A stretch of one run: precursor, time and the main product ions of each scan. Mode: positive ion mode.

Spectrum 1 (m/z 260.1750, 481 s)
> peak 175.061 I=100
> peak 188.071 I=31
> peak 76.080 I=18
> peak 177.075 I=15
> peak 256.912 I=15
> peak 144.057 I=14
> peak 146.058 I=14
> peak 186.129 I=13
> peak 190.083 I=13
> peak 193.910 I=12

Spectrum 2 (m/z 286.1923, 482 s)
> peak 175.061 I=100
> peak 186.058 I=76
> peak 130.063 I=75
> peak 277.179 I=66
> peak 147.065 I=57
> peak 215.108 I=55
> peak 237.126 I=52
> peak 146.056 I=47
> peak 188.070 I=46
> peak 202.084 I=45

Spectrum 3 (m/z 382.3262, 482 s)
> peak 172.076 I=100
> peak 174.085 I=31
> peak 377.092 I=31
> peak 269.767 I=28
> peak 193.077 I=28
> peak 380.298 I=27
> peak 209.188 I=27
> peak 212.110 I=27
> peak 293.178 I=27
> peak 325.221 I=27

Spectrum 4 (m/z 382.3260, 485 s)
> peak 159.068 I=100
> peak 380.288 I=84
> peak 294.178 I=56
> peak 172.075 I=55
> peak 293.177 I=48
> peak 362.690 I=42
> peak 89.022 I=39
> peak 335.222 I=37
> peak 173.076 I=36
> peak 310.270 I=34

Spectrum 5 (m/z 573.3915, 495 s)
> peak 571.354 I=100
> peak 537.344 I=48
> peak 555.354 I=46
> peak 553.338 I=43
> peak 300.090 I=34
> peak 556.361 I=23
> peak 313.099 I=22
> peak 535.332 I=22
> peak 411.203 I=21
> peak 298.311 I=21

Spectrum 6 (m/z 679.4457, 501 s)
> peak 677.405 I=100
> peak 637.302 I=32
> peak 441.381 I=23
> peak 677.481 I=20
> peak 553.255 I=19
> peak 381.880 I=19
> peak 541.983 I=19
> peak 393.082 I=19
> peak 284.150 I=18
> peak 433.280 I=18

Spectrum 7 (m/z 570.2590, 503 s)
> peak 555.357 I=100
> peak 537.346 I=89
> peak 313.096 I=83
> peak 553.338 I=54
> peak 535.331 I=51
> peak 411.206 I=43
> peak 538.349 I=41
> peak 556.354 I=38
> peak 300.093 I=33
> peak 423.210 I=29

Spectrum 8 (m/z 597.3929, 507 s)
> peak 300.086 I=100
> peak 313.097 I=93
> peak 579.361 I=92
> peak 563.359 I=85
> peak 322.068 I=76
> peak 595.372 I=62
> peak 411.204 I=55
> peak 437.224 I=52
> peak 581.370 I=49
> peak 456.236 I=47

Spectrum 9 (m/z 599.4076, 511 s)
> peak 597.369 I=100
> peak 581.370 I=46
> peak 579.360 I=40
> peak 313.097 I=27
> peak 582.381 I=21
> peak 491.274 I=18
> peak 561.338 I=17
> peak 580.366 I=16
> peak 563.361 I=14
> peak 464.255 I=14

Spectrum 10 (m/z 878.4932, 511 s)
> peak 876.443 I=100
> peak 244.178 I=31
> peak 619.340 I=29
> peak 754.517 I=28
> peak 876.681 I=28
> peak 226.955 I=27
> peak 597.482 I=25
> peak 651.450 I=23
> peak 288.196 I=23
> peak 681.434 I=22

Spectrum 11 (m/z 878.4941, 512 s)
> peak 876.447 I=100
> peak 875.442 I=31
> peak 411.221 I=22
> peak 279.221 I=21
> peak 569.228 I=20
> peak 268.074 I=20
> peak 791.493 I=19
> peak 263.931 I=19
> peak 537.245 I=18
> peak 244.121 I=18

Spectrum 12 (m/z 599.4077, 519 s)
> peak 581.372 I=100
> peak 597.365 I=82
> peak 563.365 I=56
> peak 579.363 I=48
> peak 582.380 I=39
> peak 313.099 I=31
> peak 314.104 I=28
> peak 564.366 I=27
> peak 411.205 I=26
> peak 437.222 I=26

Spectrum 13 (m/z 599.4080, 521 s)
> peak 581.374 I=100
> peak 563.364 I=61
> peak 313.095 I=57
> peak 582.377 I=45
> peak 564.370 I=38
> peak 439.240 I=37
> peak 355.142 I=35
> peak 411.210 I=31
> peak 340.131 I=30
> peak 579.386 I=29

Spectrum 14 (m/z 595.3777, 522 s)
> peak 581.378 I=100
> peak 563.365 I=61
> peak 313.202 I=53
> peak 322.070 I=44
> peak 561.349 I=44
> peak 313.094 I=39
> peak 582.375 I=33
> peak 301.097 I=32
> peak 439.239 I=31
> peak 579.363 I=31

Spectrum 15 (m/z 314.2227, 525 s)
> peak 146.057 I=100
> peak 312.196 I=91
> peak 188.077 I=85
> peak 312.291 I=76
> peak 151.872 I=61
> peak 169.049 I=55
> peak 183.131 I=54
> peak 246.031 I=54
> peak 186.094 I=51
> peak 249.869 I=50

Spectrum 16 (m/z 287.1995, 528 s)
> peak 175.062 I=100
> peak 278.184 I=82
> peak 202.085 I=82
> peak 186.057 I=76
> peak 159.050 I=71
> peak 220.928 I=71
> peak 217.001 I=64
> peak 187.231 I=53
> peak 139.117 I=49
> peak 172.079 I=49

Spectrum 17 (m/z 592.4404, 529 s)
> peak 322.068 I=100
> peak 337.090 I=74
> peak 451.234 I=45
> peak 367.109 I=42
> peak 339.074 I=35
> peak 525.287 I=35
> peak 323.081 I=28
> peak 562.343 I=28
> peak 88.124 I=27
> peak 297.182 I=26

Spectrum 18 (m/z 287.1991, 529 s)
> peak 159.047 I=100
> peak 188.071 I=97
> peak 186.054 I=84
> peak 175.061 I=81
> peak 178.075 I=78
> peak 172.076 I=70
> peak 157.052 I=63
> peak 114.886 I=60
> peak 170.083 I=59
> peak 267.300 I=58

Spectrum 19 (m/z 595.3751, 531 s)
> peak 322.071 I=100
> peak 339.073 I=57
> peak 581.376 I=47
> peak 340.072 I=38
> peak 301.099 I=38
> peak 411.201 I=35
> peak 313.094 I=33
> peak 337.097 I=32
> peak 323.073 I=29
> peak 434.198 I=29

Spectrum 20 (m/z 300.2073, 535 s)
> peak 279.174 I=100
> peak 257.251 I=91
> peak 291.192 I=51
> peak 298.213 I=46
> peak 272.159 I=43
> peak 283.173 I=27
> peak 239.236 I=27
> peak 74.008 I=26
> peak 258.119 I=25
> peak 256.147 I=24

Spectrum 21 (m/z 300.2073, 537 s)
> peak 257.247 I=100
> peak 156.074 I=66
> peak 158.061 I=56
> peak 265.158 I=55
> peak 157.052 I=54
> peak 65.890 I=53
> peak 298.220 I=53
> peak 179.086 I=52
> peak 250.152 I=50
> peak 298.122 I=50

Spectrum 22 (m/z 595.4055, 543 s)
> peak 581.375 I=100
> peak 563.368 I=70
> peak 313.096 I=42
> peak 451.234 I=41
> peak 439.233 I=30
> peak 327.108 I=27
> peak 355.146 I=26
> peak 339.300 I=25
> peak 465.250 I=25
> peak 328.109 I=24

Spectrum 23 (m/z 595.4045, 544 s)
> peak 581.375 I=100
> peak 313.100 I=95
> peak 582.373 I=85
> peak 439.237 I=75
> peak 563.364 I=71
> peak 314.104 I=61
> peak 593.360 I=53
> peak 355.140 I=48
> peak 395.179 I=48
> peak 300.091 I=43

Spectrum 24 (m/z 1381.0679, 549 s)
> peak 549.484 I=100
> peak 550.487 I=37
> peak 690.500 I=21
> peak 551.498 I=10
> peak 686.474 I=7
> peak 550.436 I=5
> peak 281.691 I=5
> peak 686.434 I=5
> peak 319.994 I=5
> peak 599.181 I=5

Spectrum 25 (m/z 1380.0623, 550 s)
> peak 549.488 I=100
> peak 550.489 I=46
> peak 690.500 I=13
> peak 551.490 I=8
> peak 691.506 I=7
> peak 735.479 I=5
> peak 561.300 I=4
> peak 500.683 I=4
> peak 713.488 I=4
> peak 524.743 I=4

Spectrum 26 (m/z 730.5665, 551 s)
> peak 591.534 I=100
> peak 184.072 I=75
> peak 592.537 I=37
> peak 727.459 I=29
> peak 728.462 I=22
> peak 167.980 I=14
> peak 593.532 I=12
> peak 273.174 I=12
> peak 413.204 I=11
> peak 415.220 I=11

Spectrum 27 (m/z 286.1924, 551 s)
> peak 175.062 I=100
> peak 186.056 I=39
> peak 66.033 I=30
> peak 184.072 I=30
> peak 204.217 I=29
> peak 105.033 I=27
> peak 210.191 I=27
> peak 176.067 I=27
> peak 194.182 I=27
> peak 180.120 I=26

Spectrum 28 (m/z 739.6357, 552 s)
> peak 381.296 I=100
> peak 382.299 I=22
> peak 575.494 I=10
> peak 383.303 I=10
> peak 416.230 I=8
> peak 737.526 I=8
> peak 164.012 I=7
> peak 736.487 I=7
> peak 735.469 I=7
> peak 648.624 I=6

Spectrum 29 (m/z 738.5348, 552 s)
> peak 381.296 I=100
> peak 382.299 I=33
> peak 735.476 I=19
> peak 576.511 I=11
> peak 734.467 I=11
> peak 120.966 I=10
> peak 164.005 I=10
> peak 575.496 I=9
> peak 459.244 I=9
> peak 594.532 I=8

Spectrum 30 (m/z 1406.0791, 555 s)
> peak 549.485 I=100
> peak 575.501 I=68
> peak 576.506 I=50
> peak 550.491 I=49
> peak 712.486 I=48
> peak 713.488 I=33
> peak 690.510 I=25
> peak 577.518 I=20
> peak 716.519 I=14
> peak 164.007 I=13

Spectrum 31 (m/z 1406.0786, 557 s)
> peak 549.485 I=100
> peak 575.501 I=77
> peak 550.492 I=26
> peak 690.508 I=24
> peak 712.486 I=24
> peak 576.507 I=21
> peak 577.505 I=20
> peak 713.488 I=12
> peak 716.519 I=12
> peak 551.496 I=10

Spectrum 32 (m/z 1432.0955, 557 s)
> peak 575.500 I=100
> peak 576.508 I=56
> peak 713.485 I=38
> peak 738.503 I=32
> peak 712.490 I=29
> peak 716.522 I=23
> peak 739.494 I=14
> peak 718.540 I=13
> peak 735.482 I=12
> peak 740.520 I=12

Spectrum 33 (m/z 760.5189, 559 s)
> peak 184.073 I=100
> peak 758.006 I=48
> peak 185.991 I=45
> peak 478.229 I=33
> peak 167.978 I=32
> peak 506.264 I=30
> peak 589.512 I=29
> peak 435.182 I=25
> peak 617.544 I=24
> peak 757.517 I=24

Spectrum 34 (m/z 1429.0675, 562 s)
> peak 575.503 I=100
> peak 716.519 I=70
> peak 712.486 I=52
> peak 576.506 I=42
> peak 738.501 I=21
> peak 577.511 I=15
> peak 739.509 I=14
> peak 717.527 I=14
> peak 740.516 I=13
> peak 734.485 I=12

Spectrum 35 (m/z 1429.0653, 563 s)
> peak 575.501 I=100
> peak 576.505 I=48
> peak 738.505 I=24
> peak 716.528 I=15
> peak 712.485 I=13
> peak 739.513 I=10
> peak 717.528 I=8
> peak 713.495 I=7
> peak 480.296 I=6
> peak 550.483 I=6

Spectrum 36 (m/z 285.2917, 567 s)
> peak 175.063 I=100
> peak 186.053 I=92
> peak 202.085 I=55
> peak 145.117 I=39
> peak 47.042 I=32
> peak 176.063 I=32
> peak 188.067 I=32
> peak 200.071 I=32
> peak 184.078 I=31
> peak 266.858 I=31

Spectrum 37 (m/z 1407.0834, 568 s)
> peak 575.502 I=100
> peak 549.488 I=83
> peak 576.507 I=72
> peak 716.526 I=34
> peak 577.509 I=19
> peak 550.494 I=18
> peak 690.508 I=16
> peak 760.481 I=15
> peak 578.497 I=13
> peak 692.507 I=12

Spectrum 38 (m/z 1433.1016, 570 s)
> peak 575.501 I=100
> peak 576.507 I=57
> peak 716.526 I=12
> peak 718.529 I=12
> peak 717.532 I=11
> peak 577.509 I=8
> peak 738.508 I=8
> peak 575.438 I=7
> peak 740.496 I=6
> peak 578.487 I=6

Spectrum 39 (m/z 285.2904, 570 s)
> peak 175.064 I=100
> peak 202.085 I=42
> peak 148.073 I=29
> peak 176.067 I=28
> peak 174.049 I=25
> peak 146.952 I=22
> peak 131.106 I=21
> peak 146.053 I=21
> peak 251.188 I=21
> peak 131.049 I=20

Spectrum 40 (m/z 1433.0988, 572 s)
> peak 575.502 I=100
> peak 576.507 I=35
> peak 577.506 I=23
> peak 716.519 I=19
> peak 738.491 I=8
> peak 713.492 I=8
> peak 717.522 I=8
> peak 578.519 I=7
> peak 1428.004 I=7
> peak 312.261 I=6

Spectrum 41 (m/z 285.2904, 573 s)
> peak 186.054 I=100
> peak 174.057 I=58
> peak 188.074 I=58
> peak 175.063 I=51
> peak 263.007 I=38
> peak 200.063 I=37
> peak 177.115 I=36
> peak 212.114 I=34
> peak 256.182 I=33
> peak 215.059 I=32

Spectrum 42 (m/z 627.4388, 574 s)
> peak 625.400 I=100
> peak 609.400 I=99
> peak 591.397 I=85
> peak 300.087 I=78
> peak 314.096 I=73
> peak 624.419 I=70
> peak 338.113 I=65
> peak 592.398 I=61
> peak 301.091 I=57
> peak 610.417 I=56

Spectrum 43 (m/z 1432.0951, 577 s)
> peak 575.501 I=100
> peak 716.520 I=25
> peak 576.506 I=22
> peak 717.521 I=17
> peak 738.502 I=11
> peak 577.508 I=9
> peak 1430.039 I=7
> peak 714.497 I=7
> peak 718.528 I=6
> peak 438.802 I=5

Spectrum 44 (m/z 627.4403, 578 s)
> peak 609.402 I=100
> peak 625.402 I=89
> peak 592.387 I=62
> peak 422.228 I=60
> peak 610.411 I=53
> peak 424.225 I=52
> peak 624.379 I=50
> peak 593.405 I=50
> peak 467.268 I=46
> peak 598.393 I=46

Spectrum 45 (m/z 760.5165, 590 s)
> peak 184.072 I=100
> peak 167.980 I=44
> peak 327.229 I=42
> peak 758.560 I=35
> peak 757.507 I=32
> peak 575.498 I=32
> peak 717.435 I=29
> peak 435.190 I=29
> peak 441.241 I=26
> peak 328.229 I=25

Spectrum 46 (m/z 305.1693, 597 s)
> peak 303.104 I=100
> peak 303.187 I=64
> peak 275.329 I=61
> peak 290.138 I=52
> peak 176.066 I=46
> peak 299.898 I=43

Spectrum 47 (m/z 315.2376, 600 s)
> peak 313.216 I=100
> peak 185.083 I=91
> peak 305.885 I=87
> peak 258.148 I=84
> peak 166.056 I=82
> peak 195.980 I=81
> peak 175.062 I=78
> peak 285.097 I=75
> peak 160.068 I=71
> peak 297.906 I=71

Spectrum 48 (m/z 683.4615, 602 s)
> peak 681.469 I=100
> peak 164.019 I=57
> peak 341.242 I=57
> peak 304.123 I=55
> peak 120.970 I=51
> peak 148.124 I=50
> peak 316.176 I=50
> peak 280.237 I=49
> peak 226.949 I=48
> peak 408.958 I=48

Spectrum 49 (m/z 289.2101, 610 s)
> peak 287.178 I=100
> peak 175.063 I=72
> peak 188.067 I=50
> peak 147.067 I=40
> peak 287.076 I=38
> peak 287.112 I=37
> peak 160.131 I=37
> peak 210.113 I=31
> peak 155.153 I=30
> peak 144.103 I=29

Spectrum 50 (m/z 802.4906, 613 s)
> peak 413.265 I=100
> peak 414.266 I=29
> peak 734.467 I=20
> peak 198.972 I=19
> peak 800.504 I=16
> peak 226.950 I=15
> peak 185.991 I=15
> peak 413.200 I=15
> peak 301.137 I=14
> peak 736.474 I=11

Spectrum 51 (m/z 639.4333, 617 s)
> peak 226.949 I=100
> peak 283.264 I=64
> peak 569.315 I=36
> peak 235.165 I=35
> peak 515.243 I=33
> peak 569.181 I=33
> peak 227.951 I=30
> peak 227.197 I=30
> peak 551.557 I=30
> peak 311.291 I=29

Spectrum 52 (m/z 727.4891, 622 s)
> peak 591.538 I=100
> peak 184.069 I=75
> peak 685.445 I=60
> peak 226.950 I=54
> peak 158.965 I=45
> peak 406.957 I=43
> peak 113.100 I=38
> peak 140.895 I=36
> peak 685.529 I=34
> peak 687.437 I=34

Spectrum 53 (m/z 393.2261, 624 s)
> peak 226.954 I=100
> peak 149.026 I=92
> peak 391.390 I=72
> peak 244.010 I=65
> peak 112.924 I=62
> peak 279.162 I=60
> peak 375.951 I=60
> peak 134.920 I=56
> peak 183.778 I=51
> peak 306.975 I=49

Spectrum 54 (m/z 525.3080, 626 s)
> peak 523.592 I=100
> peak 283.260 I=72
> peak 325.276 I=43
> peak 522.601 I=35
> peak 185.785 I=35
> peak 270.287 I=32
> peak 133.087 I=31
> peak 325.301 I=30
> peak 451.919 I=30
> peak 229.139 I=29

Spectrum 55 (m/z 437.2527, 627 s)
> peak 434.271 I=100
> peak 145.105 I=96
> peak 305.162 I=94
> peak 360.108 I=91
> peak 213.109 I=85
> peak 316.162 I=83
> peak 282.256 I=81
> peak 374.171 I=81
> peak 248.738 I=80
> peak 356.064 I=80

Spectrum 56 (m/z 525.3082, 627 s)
> peak 522.593 I=100
> peak 523.600 I=68
> peak 270.281 I=66
> peak 256.234 I=56
> peak 383.308 I=55
> peak 455.781 I=52
> peak 221.124 I=51
> peak 283.263 I=49
> peak 215.054 I=46
> peak 253.068 I=45

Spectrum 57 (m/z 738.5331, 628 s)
> peak 164.008 I=100
> peak 575.502 I=89
> peak 226.953 I=58
> peak 735.469 I=47
> peak 597.491 I=46
> peak 413.211 I=38
> peak 593.538 I=36
> peak 563.505 I=32
> peak 120.963 I=29
> peak 576.505 I=29

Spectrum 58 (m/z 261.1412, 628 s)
> peak 175.063 I=100
> peak 188.063 I=73
> peak 259.111 I=63
> peak 189.125 I=42
> peak 254.168 I=41
> peak 189.072 I=40
> peak 140.163 I=40
> peak 259.079 I=39
> peak 47.992 I=37
> peak 175.114 I=36

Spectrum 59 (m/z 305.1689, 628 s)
> peak 303.105 I=100
> peak 303.147 I=94
> peak 122.075 I=69
> peak 253.978 I=68
> peak 85.928 I=64
> peak 202.929 I=62
> peak 247.128 I=60
> peak 143.860 I=59
> peak 98.086 I=55
> peak 303.173 I=55

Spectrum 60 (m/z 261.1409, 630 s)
> peak 175.063 I=100
> peak 259.119 I=30
> peak 176.066 I=29
> peak 129.830 I=22
> peak 254.752 I=20
> peak 189.079 I=20
> peak 100.990 I=19
> peak 214.212 I=18
> peak 128.070 I=18
> peak 102.067 I=16

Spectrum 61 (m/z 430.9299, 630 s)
> peak 226.950 I=100
> peak 429.315 I=25
> peak 158.963 I=12
> peak 90.976 I=10
> peak 266.176 I=9
> peak 255.935 I=9
> peak 273.211 I=8
> peak 311.120 I=8
> peak 224.978 I=8
> peak 311.291 I=7

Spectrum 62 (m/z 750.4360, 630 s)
> peak 709.380 I=100
> peak 711.382 I=68
> peak 710.386 I=44
> peak 712.380 I=22
> peak 239.233 I=19
> peak 226.950 I=15
> peak 195.004 I=15
> peak 713.381 I=14
> peak 262.814 I=13
> peak 748.426 I=13

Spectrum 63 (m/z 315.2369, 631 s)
> peak 313.207 I=100
> peak 210.192 I=91
> peak 279.119 I=88
> peak 188.068 I=74
> peak 171.026 I=71
> peak 47.980 I=70
> peak 223.087 I=68
> peak 175.061 I=65
> peak 122.987 I=64
> peak 284.101 I=62

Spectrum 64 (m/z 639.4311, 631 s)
> peak 569.312 I=100
> peak 226.951 I=99
> peak 200.231 I=58
> peak 379.908 I=56
> peak 637.401 I=56
> peak 553.317 I=49
> peak 283.267 I=48
> peak 165.008 I=46
> peak 296.905 I=46
> peak 219.182 I=45

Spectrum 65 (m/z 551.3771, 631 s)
> peak 481.259 I=100
> peak 473.518 I=93
> peak 130.099 I=73
> peak 307.167 I=70
> peak 535.357 I=70
> peak 304.134 I=68
> peak 433.924 I=61
> peak 364.949 I=59
> peak 419.865 I=58
> peak 483.273 I=58

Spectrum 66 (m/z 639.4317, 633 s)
> peak 569.313 I=100
> peak 637.415 I=52
> peak 329.268 I=44
> peak 375.202 I=41
> peak 302.114 I=40
> peak 614.060 I=40
> peak 588.574 I=39
> peak 635.403 I=39
> peak 363.928 I=38
> peak 453.672 I=37

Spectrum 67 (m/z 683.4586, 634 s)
> peak 226.954 I=100
> peak 679.466 I=91
> peak 681.388 I=83
> peak 638.747 I=68
> peak 431.081 I=64
> peak 435.226 I=58
> peak 439.203 I=55
> peak 95.085 I=50
> peak 211.208 I=50
> peak 311.275 I=50

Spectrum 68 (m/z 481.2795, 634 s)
> peak 441.296 I=100
> peak 442.302 I=76
> peak 411.247 I=72
> peak 479.373 I=72
> peak 446.804 I=64
> peak 375.203 I=63
> peak 355.723 I=62
> peak 371.190 I=55
> peak 465.221 I=53
> peak 123.117 I=50

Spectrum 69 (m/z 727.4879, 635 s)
> peak 226.950 I=100
> peak 724.513 I=89
> peak 591.535 I=85
> peak 686.435 I=81
> peak 725.416 I=76
> peak 725.489 I=72
> peak 478.214 I=71
> peak 713.899 I=71
> peak 121.101 I=65
> peak 258.164 I=65

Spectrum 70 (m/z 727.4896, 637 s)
> peak 591.539 I=100
> peak 226.945 I=87
> peak 657.364 I=67
> peak 686.427 I=66
> peak 685.430 I=59
> peak 66.880 I=53
> peak 340.878 I=50
> peak 184.072 I=47
> peak 551.870 I=45
> peak 629.038 I=45

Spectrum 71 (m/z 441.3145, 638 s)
> peak 438.239 I=100
> peak 439.291 I=52
> peak 158.962 I=49
> peak 439.345 I=47
> peak 401.157 I=41
> peak 401.272 I=40
> peak 344.986 I=38
> peak 181.118 I=37
> peak 264.947 I=37
> peak 323.294 I=37

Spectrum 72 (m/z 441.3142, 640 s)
> peak 439.348 I=100
> peak 315.160 I=88
> peak 228.203 I=81
> peak 376.055 I=81
> peak 439.235 I=79
> peak 211.798 I=73
> peak 417.130 I=73
> peak 219.208 I=71
> peak 226.959 I=67
> peak 371.154 I=66

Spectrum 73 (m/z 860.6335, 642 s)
> peak 441.297 I=100
> peak 442.304 I=46
> peak 857.558 I=11
> peak 439.282 I=9
> peak 443.298 I=9
> peak 794.487 I=9
> peak 243.936 I=8
> peak 231.165 I=7
> peak 226.958 I=7
> peak 409.465 I=6

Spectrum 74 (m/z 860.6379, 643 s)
> peak 441.296 I=100
> peak 442.299 I=33
> peak 443.298 I=11
> peak 520.282 I=8
> peak 430.926 I=6
> peak 857.545 I=6
> peak 117.093 I=6
> peak 427.280 I=6
> peak 563.387 I=6
> peak 312.240 I=5

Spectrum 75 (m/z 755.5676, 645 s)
> peak 711.382 I=100
> peak 710.385 I=72
> peak 712.382 I=54
> peak 695.351 I=22
> peak 184.073 I=20
> peak 195.000 I=18
> peak 713.389 I=17
> peak 226.950 I=16
> peak 270.974 I=16
> peak 684.429 I=14

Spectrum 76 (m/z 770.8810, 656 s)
> peak 226.949 I=100
> peak 362.924 I=61
> peak 498.903 I=58
> peak 566.887 I=52
> peak 634.878 I=36
> peak 195.004 I=26
> peak 430.920 I=26
> peak 188.109 I=23
> peak 158.968 I=22
> peak 144.893 I=19

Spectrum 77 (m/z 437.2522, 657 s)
> peak 435.218 I=100
> peak 371.168 I=70
> peak 354.160 I=68
> peak 406.203 I=66
> peak 236.042 I=62
> peak 171.003 I=61
> peak 125.977 I=60
> peak 320.865 I=60
> peak 403.249 I=59
> peak 230.983 I=57

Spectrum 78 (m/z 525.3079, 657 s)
> peak 522.594 I=100
> peak 523.598 I=67
> peak 270.182 I=45
> peak 523.358 I=42
> peak 127.153 I=41
> peak 301.807 I=36
> peak 289.082 I=35
> peak 221.787 I=33
> peak 254.146 I=32
> peak 271.287 I=32

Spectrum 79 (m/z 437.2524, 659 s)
> peak 209.883 I=100
> peak 232.901 I=83
> peak 433.865 I=76
> peak 320.863 I=66
> peak 203.930 I=64
> peak 365.101 I=57
> peak 278.063 I=54
> peak 388.852 I=53
> peak 315.176 I=51
> peak 435.336 I=49

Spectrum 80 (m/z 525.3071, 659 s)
> peak 522.593 I=100
> peak 455.365 I=48
> peak 470.247 I=48
> peak 144.074 I=44
> peak 283.092 I=43
> peak 328.182 I=42
> peak 283.267 I=38
> peak 298.322 I=38
> peak 377.739 I=38
> peak 403.164 I=37

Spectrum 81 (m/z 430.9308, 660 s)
> peak 226.953 I=100
> peak 429.315 I=30
> peak 158.964 I=26
> peak 429.270 I=26
> peak 415.250 I=16
> peak 362.922 I=12
> peak 307.188 I=10
> peak 226.919 I=10
> peak 227.042 I=8
> peak 228.983 I=8

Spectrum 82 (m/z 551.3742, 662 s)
> peak 481.257 I=100
> peak 465.258 I=57
> peak 226.954 I=49
> peak 482.290 I=48
> peak 549.428 I=47
> peak 122.096 I=45
> peak 549.351 I=44
> peak 67.072 I=42
> peak 140.048 I=42
> peak 270.289 I=42

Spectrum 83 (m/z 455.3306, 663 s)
> peak 453.235 I=100
> peak 289.092 I=71
> peak 437.271 I=61
> peak 175.012 I=57
> peak 151.037 I=56
> peak 206.044 I=56
> peak 188.049 I=52
> peak 226.961 I=52
> peak 406.210 I=52
> peak 292.295 I=49

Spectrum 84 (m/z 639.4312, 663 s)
> peak 569.313 I=100
> peak 226.951 I=55
> peak 498.898 I=41
> peak 310.306 I=40
> peak 637.348 I=37
> peak 264.960 I=36
> peak 570.329 I=35
> peak 436.938 I=32
> peak 283.126 I=31
> peak 185.208 I=30

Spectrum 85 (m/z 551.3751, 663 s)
> peak 549.352 I=100
> peak 226.948 I=87
> peak 542.327 I=66
> peak 191.032 I=63
> peak 497.286 I=62
> peak 201.113 I=60
> peak 378.041 I=58
> peak 465.745 I=58
> peak 243.122 I=57
> peak 55.018 I=56

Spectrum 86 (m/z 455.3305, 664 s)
> peak 453.787 I=100
> peak 374.098 I=74
> peak 453.218 I=74
> peak 237.095 I=64
> peak 353.112 I=61
> peak 413.269 I=60
> peak 420.277 I=58
> peak 216.920 I=56
> peak 427.170 I=55
> peak 147.115 I=54

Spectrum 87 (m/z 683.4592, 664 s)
> peak 547.466 I=100
> peak 613.342 I=50
> peak 679.472 I=50
> peak 680.467 I=44
> peak 175.067 I=39
> peak 651.411 I=39
> peak 371.198 I=38
> peak 391.895 I=38
> peak 680.419 I=38
> peak 277.032 I=37

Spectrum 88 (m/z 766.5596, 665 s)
> peak 226.950 I=100
> peak 430.913 I=31
> peak 195.004 I=29
> peak 362.924 I=25
> peak 158.965 I=25
> peak 634.874 I=16
> peak 749.484 I=15
> peak 60.924 I=12
> peak 498.901 I=12
> peak 216.990 I=11

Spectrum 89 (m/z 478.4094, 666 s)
> peak 441.301 I=100
> peak 476.302 I=61
> peak 256.958 I=41
> peak 266.170 I=41
> peak 103.040 I=39
> peak 412.127 I=37
> peak 149.022 I=34
> peak 394.179 I=34
> peak 459.276 I=34
> peak 475.295 I=34

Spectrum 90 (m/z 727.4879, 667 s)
> peak 686.445 I=100
> peak 226.950 I=92
> peak 725.601 I=70
> peak 158.960 I=52
> peak 685.441 I=48
> peak 725.364 I=41
> peak 293.227 I=41
> peak 270.979 I=40
> peak 457.052 I=40
> peak 661.509 I=38

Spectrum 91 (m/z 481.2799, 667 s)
> peak 441.295 I=100
> peak 479.261 I=30
> peak 479.214 I=23
> peak 289.184 I=22
> peak 409.989 I=21
> peak 467.244 I=20
> peak 232.137 I=20
> peak 220.187 I=19
> peak 479.756 I=19
> peak 441.354 I=19

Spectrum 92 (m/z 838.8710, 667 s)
> peak 226.951 I=100
> peak 702.864 I=29
> peak 771.491 I=24
> peak 566.886 I=23
> peak 158.964 I=17
> peak 362.929 I=11
> peak 266.040 I=11
> peak 359.881 I=10
> peak 498.902 I=10
> peak 732.455 I=10

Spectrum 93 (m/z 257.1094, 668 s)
> peak 175.063 I=100
> peak 255.189 I=81
> peak 239.151 I=79
> peak 174.053 I=51
> peak 209.134 I=48
> peak 147.068 I=46
> peak 255.124 I=46
> peak 255.070 I=45
> peak 99.864 I=44
> peak 250.896 I=44

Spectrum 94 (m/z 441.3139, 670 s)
> peak 438.238 I=100
> peak 304.973 I=43
> peak 351.212 I=37
> peak 238.968 I=35
> peak 65.928 I=34
> peak 173.083 I=32
> peak 385.189 I=32
> peak 284.145 I=30
> peak 338.335 I=30
> peak 421.368 I=30

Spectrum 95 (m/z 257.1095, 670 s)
> peak 175.064 I=100
> peak 146.064 I=81
> peak 186.060 I=62
> peak 189.087 I=59
> peak 242.847 I=58
> peak 120.983 I=53
> peak 255.189 I=53
> peak 104.923 I=52
> peak 239.143 I=49
> peak 188.071 I=48

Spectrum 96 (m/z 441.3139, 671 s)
> peak 438.233 I=100
> peak 439.276 I=72
> peak 315.157 I=50
> peak 439.243 I=44
> peak 410.372 I=39
> peak 304.975 I=35
> peak 259.102 I=33
> peak 439.346 I=33
> peak 266.261 I=31
> peak 158.964 I=30

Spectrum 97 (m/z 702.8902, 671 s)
> peak 226.950 I=100
> peak 430.913 I=68
> peak 158.961 I=39
> peak 362.926 I=32
> peak 498.898 I=32
> peak 271.078 I=30
> peak 566.888 I=29
> peak 563.505 I=28
> peak 431.921 I=20
> peak 565.061 I=16

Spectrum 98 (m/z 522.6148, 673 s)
> peak 455.316 I=100
> peak 184.889 I=83
> peak 298.168 I=45
> peak 316.230 I=41
> peak 243.116 I=40
> peak 217.098 I=39
> peak 177.113 I=38
> peak 300.992 I=37
> peak 485.303 I=37
> peak 238.104 I=37

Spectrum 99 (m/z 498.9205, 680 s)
> peak 226.951 I=100
> peak 158.962 I=40
> peak 456.317 I=21
> peak 362.923 I=20
> peak 497.324 I=15
> peak 430.921 I=15
> peak 294.935 I=15
> peak 497.253 I=13
> peak 455.314 I=12
> peak 496.328 I=11

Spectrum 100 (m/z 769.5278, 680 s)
> peak 226.952 I=100
> peak 430.909 I=58
> peak 498.904 I=33
> peak 362.928 I=31
> peak 566.884 I=24
> peak 195.002 I=23
> peak 158.963 I=18
> peak 765.460 I=17
> peak 709.368 I=16
> peak 578.523 I=12

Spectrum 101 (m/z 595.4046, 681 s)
> peak 525.286 I=100
> peak 456.827 I=41
> peak 593.357 I=37
> peak 592.871 I=34
> peak 526.295 I=33
> peak 226.951 I=32
> peak 509.781 I=32
> peak 379.292 I=29
> peak 528.308 I=27
> peak 265.962 I=27

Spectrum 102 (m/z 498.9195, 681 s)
> peak 226.951 I=100
> peak 158.964 I=26
> peak 455.311 I=20
> peak 294.934 I=17
> peak 362.930 I=11
> peak 430.917 I=11
> peak 458.939 I=9
> peak 287.036 I=9
> peak 221.974 I=8
> peak 276.152 I=8

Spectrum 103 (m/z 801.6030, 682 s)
> peak 799.478 I=100
> peak 198.971 I=71
> peak 362.926 I=44
> peak 734.466 I=42
> peak 649.367 I=33
> peak 226.952 I=33
> peak 385.243 I=32
> peak 549.501 I=30
> peak 651.879 I=30
> peak 475.001 I=30

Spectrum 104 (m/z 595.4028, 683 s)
> peak 525.285 I=100
> peak 593.362 I=50
> peak 265.967 I=41
> peak 430.910 I=32
> peak 547.273 I=29
> peak 216.922 I=28
> peak 526.290 I=28
> peak 151.118 I=28
> peak 189.087 I=28
> peak 256.957 I=28

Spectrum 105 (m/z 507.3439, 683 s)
> peak 437.237 I=100
> peak 504.514 I=80
> peak 469.324 I=71
> peak 438.252 I=48
> peak 505.511 I=48
> peak 441.303 I=43
> peak 505.387 I=40
> peak 470.327 I=36
> peak 504.833 I=35
> peak 300.960 I=34

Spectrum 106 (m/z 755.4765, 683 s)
> peak 711.379 I=100
> peak 712.382 I=82
> peak 710.382 I=46
> peak 713.384 I=15
> peak 695.347 I=11
> peak 709.381 I=5
> peak 694.353 I=5
> peak 696.347 I=3
> peak 714.394 I=3
> peak 753.404 I=2

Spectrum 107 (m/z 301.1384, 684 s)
> peak 283.179 I=100
> peak 284.181 I=90
> peak 184.889 I=89
> peak 299.247 I=81
> peak 299.214 I=77
> peak 295.117 I=70
> peak 299.177 I=68
> peak 258.260 I=62
> peak 237.855 I=60
> peak 266.237 I=57

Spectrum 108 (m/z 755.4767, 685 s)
> peak 711.379 I=100
> peak 712.380 I=47
> peak 710.383 I=37
> peak 713.383 I=18
> peak 695.344 I=8
> peak 714.386 I=3
> peak 655.310 I=3
> peak 694.346 I=2
> peak 709.381 I=2
> peak 696.344 I=2

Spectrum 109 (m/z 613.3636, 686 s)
> peak 610.388 I=100
> peak 272.997 I=93
> peak 310.317 I=65
> peak 122.100 I=63
> peak 611.336 I=63
> peak 529.336 I=60
> peak 610.088 I=59
> peak 129.993 I=55
> peak 456.304 I=53
> peak 270.974 I=52

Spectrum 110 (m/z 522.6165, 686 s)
> peak 285.938 I=100
> peak 455.311 I=95
> peak 125.115 I=91
> peak 351.212 I=90
> peak 513.323 I=86
> peak 163.109 I=84
> peak 485.290 I=83
> peak 218.917 I=81
> peak 288.189 I=81
> peak 177.058 I=79

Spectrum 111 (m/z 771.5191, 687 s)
> peak 226.952 I=100
> peak 430.916 I=95
> peak 498.905 I=70
> peak 158.965 I=61
> peak 195.002 I=61
> peak 634.870 I=51
> peak 362.928 I=39
> peak 196.008 I=37
> peak 566.889 I=36
> peak 294.935 I=33

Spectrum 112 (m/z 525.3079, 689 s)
> peak 522.595 I=100
> peak 286.184 I=80
> peak 221.847 I=54
> peak 256.958 I=47
> peak 262.125 I=47
> peak 177.111 I=45
> peak 320.868 I=45
> peak 289.688 I=45
> peak 292.244 I=45
> peak 458.138 I=45

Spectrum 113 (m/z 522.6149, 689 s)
> peak 520.344 I=100
> peak 226.952 I=81
> peak 519.367 I=81
> peak 519.558 I=72
> peak 355.742 I=58
> peak 99.042 I=56
> peak 165.064 I=54
> peak 261.130 I=54
> peak 327.196 I=52
> peak 215.060 I=51

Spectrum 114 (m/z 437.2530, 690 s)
> peak 435.384 I=100
> peak 105.123 I=75
> peak 239.158 I=71
> peak 281.037 I=71
> peak 383.328 I=71
> peak 265.972 I=68
> peak 322.848 I=68
> peak 435.225 I=63
> peak 370.665 I=60
> peak 188.111 I=56

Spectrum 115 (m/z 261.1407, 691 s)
> peak 175.061 I=100
> peak 259.147 I=75
> peak 176.065 I=59
> peak 201.850 I=55
> peak 202.107 I=51
> peak 191.053 I=49
> peak 147.065 I=47
> peak 185.021 I=46
> peak 255.778 I=45
> peak 148.854 I=44

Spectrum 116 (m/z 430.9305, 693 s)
> peak 226.951 I=100
> peak 429.313 I=32
> peak 158.964 I=24
> peak 227.955 I=14
> peak 429.278 I=12
> peak 415.243 I=9
> peak 178.208 I=9
> peak 228.949 I=8
> peak 159.973 I=8
> peak 429.243 I=7

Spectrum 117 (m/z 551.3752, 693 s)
> peak 481.257 I=100
> peak 311.301 I=94
> peak 102.091 I=64
> peak 548.455 I=64
> peak 513.326 I=60
> peak 503.247 I=59
> peak 171.062 I=58
> peak 246.047 I=58
> peak 122.097 I=57
> peak 465.227 I=57

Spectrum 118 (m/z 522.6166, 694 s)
> peak 485.806 I=100
> peak 155.071 I=90
> peak 519.815 I=84
> peak 424.132 I=80
> peak 485.289 I=79
> peak 221.145 I=77
> peak 184.062 I=75
> peak 318.860 I=75
> peak 286.190 I=69
> peak 173.077 I=67

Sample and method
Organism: Pseudomonas
Instrument: maXis
Study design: Pseudomonas isolates from human cystic fibrosis lungs were cultured and extracted with ethyl acetate or methanol for metabolomics. Controls are solvent or medium blanks. The design compares extraction solvents across isolates.
Preparation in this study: Bacterial cultures extracted with ethyl acetate or methanol; LC-MS on a maXis qTOF.
This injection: extract: ethyl acetate
Dataset: Pseudomonas Isolates HumanLung CF
MassIVE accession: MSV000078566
